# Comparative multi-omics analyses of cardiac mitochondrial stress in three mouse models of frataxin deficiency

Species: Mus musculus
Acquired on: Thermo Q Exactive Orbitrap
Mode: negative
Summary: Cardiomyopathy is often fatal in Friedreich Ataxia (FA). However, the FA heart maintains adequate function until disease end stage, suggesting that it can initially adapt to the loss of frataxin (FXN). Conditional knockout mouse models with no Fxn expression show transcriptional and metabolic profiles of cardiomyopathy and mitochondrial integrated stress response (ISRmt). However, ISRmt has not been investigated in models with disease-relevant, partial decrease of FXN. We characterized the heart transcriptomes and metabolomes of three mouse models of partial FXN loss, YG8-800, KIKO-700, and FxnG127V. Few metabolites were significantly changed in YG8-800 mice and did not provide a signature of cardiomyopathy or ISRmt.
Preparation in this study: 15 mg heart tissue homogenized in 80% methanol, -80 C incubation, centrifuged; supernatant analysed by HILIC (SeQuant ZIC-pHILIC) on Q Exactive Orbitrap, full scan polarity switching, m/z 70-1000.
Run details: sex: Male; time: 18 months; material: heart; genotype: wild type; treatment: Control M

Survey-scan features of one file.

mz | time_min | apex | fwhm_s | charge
337.011 | 12.52 | 1.6e4 | 5 | -
242.047 | 12.54 | 8.3e4 | 12 | -
252.018 | 12.54 | 4.5e4 | 14 | -
197.895 | 12.54 | 3.8e4 | 7 | -
151.998 | 12.54 | 3.2e4 | 92 | -
199.022 | 12.54 | 2.9e4 | 6 | -
171.030 | 12.54 | 2.5e4 | 26 | -
610.165 | 12.54 | 2.3e4 | 11 | -
121.004 | 12.54 | 2.3e4 | 43 | -
175.051 | 12.54 | 2.2e4 | 19 | -
106.041 | 12.54 | 2.1e4 | 14 | -
157.025 | 12.54 | 1.8e4 | 21 | -
258.038 | 12.54 | 1.8e4 | 11 | -
128.018 | 12.54 | 1.7e4 | 15 | -
334.955 | 12.54 | 1.6e4 | 10 | -
322.000 | 12.56 | 1.4e5 | 6 | -
341.004 | 12.56 | 1.3e5 | 7 | -
621.975 | 12.56 | 6.7e4 | 7 | -
117.033 | 12.56 | 5.6e4 | 7 | -
353.052 | 12.56 | 5.1e4 | 14 | -
396.000 | 12.56 | 4.8e4 | 5 | -
117.006 | 12.56 | 4.7e4 | 9 | -
421.005 | 12.56 | 3.5e4 | 6 | -
117.193 | 12.56 | 3.3e4 | 10 | -
190.026 | 12.56 | 2.6e4 | 193 | -
122.036 | 12.56 | 1.7e4 | 19 | -
366.960 | 12.58 | 1.1e5 | 7 | -
117.011 | 12.58 | 9.6e4 | 10 | -
402.995 | 12.58 | 9.1e4 | 6 | -
236.978 | 12.58 | 7.9e4 | 14 | -
298.069 | 12.58 | 7.0e4 | 15 | -
237.988 | 12.58 | 6.7e4 | 11 | -
138.980 | 12.58 | 6.6e4 | 16 | -
643.957 | 12.58 | 5.4e4 | 9 | -
542.993 | 12.58 | 4.3e4 | 9 | -
424.966 | 12.58 | 3.3e4 | 11 | -
96.960 | 12.58 | 2.9e4 | 10 | -
92.034 | 12.58 | 2.4e4 | 20 | -
144.981 | 12.58 | 2.1e4 | 19 | -
144.992 | 12.58 | 2.1e4 | 7 | -
96.995 | 12.60 | 9.7e4 | 12 | -
273.038 | 12.60 | 8.2e4 | 16 | -
189.051 | 12.60 | 7.9e4 | 14 | -
444.032 | 12.60 | 6.7e4 | 26 | -
236.957 | 12.60 | 5.6e4 | 11 | -
293.928 | 12.60 | 4.9e4 | 14 | -
526.824 | 12.60 | 4.1e4 | 23 | -
496.863 | 12.60 | 3.3e4 | 11 | -
154.975 | 12.60 | 3.3e4 | 9 | -
238.981 | 12.60 | 3.0e4 | 7 | -
301.080 | 12.60 | 3.0e4 | 7 | -
176.943 | 12.62 | 5.7e4 | 7 | -
208.061 | 12.62 | 3.2e4 | 356 | -
719.952 | 12.62 | 3.1e4 | 6 | -
164.957 | 12.62 | 2.8e4 | 13 | -
399.046 | 12.62 | 2.7e4 | 10 | -
176.998 | 12.62 | 2.6e4 | 10 | -
403.555 | 12.62 | 2.5e4 | 10 | -
125.061 | 12.62 | 2.4e4 | 13 | -
330.870 | 12.62 | 1.2e4 | 10 | -
203.103 | 12.64 | 1.2e5 | 15 | -
684.830 | 12.64 | 1.0e5 | 11 | -
96.994 | 12.64 | 7.8e4 | 21 | -
420.021 | 12.64 | 7.1e4 | 14 | -
130.042 | 12.64 | 6.5e4 | 282 | -
398.886 | 12.64 | 5.8e4 | 14 | -
178.050 | 12.64 | 5.0e4 | 355 | -
840.307 | 12.64 | 4.9e4 | 5 | -
513.822 | 12.64 | 4.6e4 | 11 | -
96.963 | 12.64 | 3.5e4 | 15 | -
142.975 | 12.64 | 3.1e4 | 15 | -
404.053 | 12.64 | 3.0e4 | 12 | -
241.217 | 12.64 | 2.8e4 | 67 | -
116.712 | 12.64 | 2.6e4 | 14 | -
158.925 | 12.66 | 1.3e5 | 15 | -
134.943 | 12.66 | 1.2e5 | 16 | -
117.055 | 12.66 | 7.0e4 | 14 | -
371.015 | 12.66 | 5.5e4 | 15 | -
140.976 | 12.66 | 4.4e4 | 14 | -
169.087 | 12.66 | 4.2e4 | 415 | -
202.072 | 12.66 | 4.1e4 | 73 | -
187.001 | 12.66 | 2.6e4 | 9 | -
215.002 | 12.66 | 1.6e4 | 11 | -
73.233 | 12.66 | 1.2e4 | 9 | -
156.991 | 12.68 | 1.4e5 | 18 | -
334.879 | 12.68 | 1.3e5 | 30 | -
706.812 | 12.68 | 6.8e4 | 16 | -
782.807 | 12.68 | 5.5e4 | 11 | -
392.904 | 12.68 | 4.9e4 | 12 | -
534.804 | 12.68 | 4.8e4 | 14 | -
576.898 | 12.68 | 3.8e4 | 15 | -
880.782 | 12.68 | 3.7e4 | 10 | -
153.056 | 12.68 | 3.1e4 | 14 | -
436.827 | 12.68 | 2.9e4 | 14 | -
197.056 | 12.68 | 2.7e4 | 60 | -
184.985 | 12.68 | 2.6e4 | 20 | -
153.067 | 12.68 | 2.6e4 | 294 | -
326.110 | 12.70 | 1.3e5 | 266 | -
608.836 | 12.70 | 9.7e4 | 18 | -
129.030 | 12.70 | 5.5e4 | 359 | -
